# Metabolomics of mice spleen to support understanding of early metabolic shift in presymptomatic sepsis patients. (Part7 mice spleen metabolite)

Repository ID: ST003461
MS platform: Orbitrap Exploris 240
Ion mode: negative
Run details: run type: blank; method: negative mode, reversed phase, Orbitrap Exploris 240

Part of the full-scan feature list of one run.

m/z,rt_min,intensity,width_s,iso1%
443.084,8.58,6.3e4,7,-
647.046,8.58,6.0e4,5,-
511.071,8.58,5.0e4,7,-
496.790,8.58,4.9e4,65,-
165.844,8.58,4.2e4,46,-
314.848,8.58,4.0e4,13,-
105.017,8.58,3.3e4,20,-
538.801,8.58,2.9e4,13,-
203.074,8.58,2.5e4,13,-
233.861,8.59,9.2e4,49,-
302.912,8.59,6.2e4,38,-
175.962,8.59,5.7e4,28,-
410.812,8.59,4.4e4,32,-
171.947,8.59,3.1e4,17,-
159.887,8.59,2.9e4,18,-
403.849,8.59,2.9e4,9,-
372.901,8.59,2.7e4,5,-
228.908,8.60,6.8e4,15,-
237.873,8.60,5.1e4,48,-
375.843,8.61,7.1e4,58,-
165.933,8.61,5.8e4,56,-
602.765,8.61,3.6e4,8,-
573.789,8.61,3.5e4,17,-
302.874,8.61,3.3e4,13,-
690.694,8.61,3.0e4,11,-
162.934,8.61,2.8e4,5,-
86.947,8.61,2.3e4,3,-
233.155,8.62,6.7e4,3,-
524.775,8.62,5.1e4,30,-
221.842,8.62,3.6e4,19,-
263.866,8.62,3.5e4,12,-
451.808,8.62,3.2e4,12,-
141.868,8.62,3.2e4,13,-
667.705,8.62,2.5e4,7,-
213.873,8.64,8.2e4,58,-
556.816,8.64,4.3e4,12,-
576.862,8.64,4.0e4,53,-
518.832,8.64,3.9e4,3,-
556.792,8.64,2.5e4,10,-
189.940,8.65,3.9e4,17,-
418.846,8.65,3.3e4,8,-
343.893,8.65,3.2e4,15,-
790.695,8.65,3.1e4,10,-
406.862,8.65,3.0e4,13,-
174.865,8.65,2.5e4,5,-
205.883,8.66,5.3e4,22,-
523.775,8.66,5.0e4,57,-
306.908,8.66,3.9e4,16,-
227.901,8.66,3.9e4,67,-
673.742,8.66,3.8e4,9,-
152.978,8.66,3.6e4,24,-
748.724,8.66,3.6e4,6,-
218.952,8.66,3.1e4,9,-
325.906,8.66,3.0e4,10,-
552.776,8.66,2.7e4,4,-
237.959,8.66,2.6e4,5,-
283.856,8.67,5.4e4,43,-
269.877,8.67,4.8e4,23,-
251.938,8.67,3.5e4,56,-
223.951,8.67,3.4e4,13,-
557.870,8.67,2.7e4,8,-
657.718,8.67,2.6e4,6,-
302.822,8.67,2.6e4,7,-
344.864,8.67,2.2e4,8,-
145.923,8.68,7.7e4,24,-
294.953,8.68,6.4e4,13,-
489.825,8.68,4.6e4,72,-
507.876,8.68,4.2e4,38,-
87.925,8.68,3.1e4,5,-
458.161,8.69,7.9e4,3,-
530.792,8.69,4.3e4,11,-
160.893,8.69,4.0e4,20,-
320.834,8.69,3.9e4,4,-
333.864,8.69,3.4e4,8,-
191.946,8.69,3.1e4,10,-
274.960,8.69,2.9e4,4,-
242.852,8.69,2.7e4,4,-
448.132,8.70,6.4e4,3,-
654.805,8.70,3.8e4,15,-
235.918,8.70,2.5e4,5,-
644.850,8.70,2.3e4,4,-
592.836,8.71,7.6e4,65,-
530.867,8.71,6.4e4,80,-
190.933,8.71,5.8e4,66,-
160.977,8.71,5.0e4,63,-
212.921,8.71,4.5e4,12,-
204.897,8.71,3.7e4,26,-
483.792,8.71,3.6e4,7,-
154.974,8.71,3.0e4,7,-
181.907,8.71,3.0e4,5,-
292.883,8.71,2.8e4,11,-
102.933,8.72,7.2e4,7,-
672.780,8.72,4.2e4,11,-
611.717,8.72,3.3e4,15,-
621.765,8.72,2.7e4,8,-
171.886,8.73,3.9e4,15,-
321.872,8.73,3.6e4,14,-
216.871,8.73,3.5e4,7,-
214.880,8.73,3.4e4,19,-
414.851,8.73,2.9e4,7,-
392.894,8.73,2.8e4,5,-
514.894,8.75,5.9e4,73,-
541.824,8.75,4.4e4,13,-
295.882,8.75,4.2e4,5,-
133.904,8.75,4.1e4,48,-
209.919,8.75,4.0e4,9,-
305.910,8.75,3.2e4,4,-
318.872,8.75,3.0e4,3,-
860.678,8.75,2.8e4,14,-
437.814,8.76,4.8e4,5,-
126.874,8.76,4.4e4,46,-
598.780,8.76,3.8e4,4,-
793.691,8.76,3.7e4,4,-
276.896,8.76,2.9e4,24,-
233.890,8.76,2.6e4,5,-
182.902,8.76,2.6e4,4,-
102.934,8.77,6.7e4,6,-
309.857,8.77,4.2e4,40,-
338.874,8.77,3.5e4,7,-
134.895,8.78,9.2e4,2,-
212.911,8.78,8.9e4,5,-
171.947,8.78,5.6e4,12,-
202.929,8.78,4.0e4,48,-
131.944,8.78,4.0e4,22,-
515.823,8.78,3.9e4,28,-
302.874,8.78,3.8e4,14,-
187.098,8.78,3.4e4,13,-
174.952,8.78,3.3e4,7,-
407.879,8.78,3.2e4,11,-
297.925,8.79,5.1e4,101,-
480.793,8.79,4.1e4,5,-
166.994,8.79,3.4e4,7,-
300.920,8.80,8.2e4,7,-
229.937,8.80,7.9e4,11,-
203.087,8.80,7.5e4,6,-
199.887,8.80,5.5e4,97,-
705.169,8.80,4.7e4,3,-
147.942,8.80,4.4e4,32,-
633.227,8.80,4.4e4,3,-
466.833,8.80,3.6e4,4,-
152.978,8.80,3.6e4,10,-
377.892,8.80,3.4e4,5,-
335.881,8.80,3.4e4,9,-
388.890,8.80,3.3e4,20,-
509.235,8.80,3.3e4,3,-
187.947,8.80,2.9e4,5,-
450.841,8.80,2.4e4,10,-
573.218,8.81,8.8e4,4,-
715.201,8.81,8.6e4,3,-
565.239,8.81,8.4e4,3,-
692.203,8.81,8.3e4,3,-
647.206,8.81,8.0e4,3,-
683.256,8.81,8.0e4,4,-
217.952,8.81,7.2e4,11,-
615.194,8.81,7.0e4,3,-
755.181,8.81,6.6e4,3,-
501.202,8.81,6.1e4,3,-
687.194,8.81,5.7e4,3,-
572.147,8.81,5.5e4,4,-
189.940,8.81,5.2e4,5,-
727.150,8.81,5.2e4,3,-
141.936,8.81,4.8e4,26,-
598.240,8.81,4.8e4,3,-
290.890,8.81,4.6e4,6,-
186.114,8.81,3.9e4,18,-
557.199,8.81,3.8e4,3,-
203.074,8.81,3.5e4,7,-
444.878,8.81,3.2e4,3,-
677.238,8.82,7.8e4,3,-
647.132,8.82,7.5e4,3,-
540.165,8.82,5.6e4,3,-
455.187,8.82,5.4e4,5,-
649.131,8.82,5.4e4,3,-
463.890,8.82,5.0e4,28,-
175.942,8.82,5.0e4,128,-
384.874,8.82,4.5e4,8,-
293.179,8.82,4.4e4,7,-
353.200,8.82,4.3e4,3,-
344.864,8.82,3.8e4,8,-
214.926,8.82,3.7e4,24,-
187.936,8.82,3.7e4,11,-
442.166,8.83,6.0e4,4,-
100.953,8.83,5.0e4,53,-
186.934,8.83,4.2e4,6,-
115.926,8.83,3.3e4,4,-
472.109,8.84,7.7e4,3,-
438.129,8.84,5.7e4,3,-
459.138,8.84,3.5e4,3,-
130.984,8.84,3.4e4,34,-
162.934,8.84,2.8e4,4,-
393.250,8.86,7.6e4,4,-
447.144,8.86,3.5e4,4,-
257.920,8.86,3.4e4,8,-
394.152,8.87,9.4e4,4,-
445.149,8.87,6.0e4,3,-
325.907,8.87,4.0e4,31,-
288.936,8.87,3.6e4,8,-
179.903,8.87,2.7e4,4,-
517.779,8.88,3.4e4,6,-
219.951,8.89,7.4e4,4,-
